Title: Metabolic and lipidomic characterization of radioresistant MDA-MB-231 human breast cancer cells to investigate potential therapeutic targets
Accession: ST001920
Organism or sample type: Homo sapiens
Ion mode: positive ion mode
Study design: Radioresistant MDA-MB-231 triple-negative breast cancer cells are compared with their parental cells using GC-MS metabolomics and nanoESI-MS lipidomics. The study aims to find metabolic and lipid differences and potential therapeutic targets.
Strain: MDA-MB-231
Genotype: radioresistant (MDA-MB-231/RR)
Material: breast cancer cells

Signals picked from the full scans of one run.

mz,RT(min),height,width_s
598.7,1.04,2.2e4,5
809.9,1.04,2.1e4,3
730.4,1.04,2.0e4,7
564.8,1.04,1.9e4,2
830.4,1.04,1.8e4,3
746.5,1.04,3.5e4,12
592.1,1.04,2.4e4,4
590.8,1.04,2.4e4,7
815.2,1.04,2.3e4,6
813.2,1.04,2.1e4,6
745.5,1.04,1.9e4,3
1042.9,1.04,1.9e4,2
719.9,1.05,2.4e4,2
615.0,1.05,2.3e4,7
563.4,1.05,3.1e4,2
810.5,1.05,2.9e4,2
1034.1,1.05,2.5e4,2
537.2,1.05,2.1e4,6
944.0,1.05,2.0e4,6
834.7,1.05,2.0e4,1
834.6,1.05,2.6e4,8
706.8,1.05,2.4e4,2
703.5,1.05,2.2e4,6
522.9,1.05,2.0e4,5
1042.3,1.05,1.9e4,2
533.1,1.05,1.9e4,4
579.7,1.05,1.8e4,4
805.1,1.05,3.0e4,1
821.0,1.05,2.4e4,1
624.7,1.05,2.0e4,3
1056.0,1.05,1.9e4,4
508.6,1.05,2.7e4,8
985.1,1.05,2.7e4,3
783.5,1.05,2.2e4,6
744.3,1.05,2.2e4,8
596.3,1.05,2.0e4,8
676.3,1.05,1.9e4,1
747.6,1.06,3.1e4,7
811.7,1.06,2.7e4,5
775.4,1.06,2.4e4,1
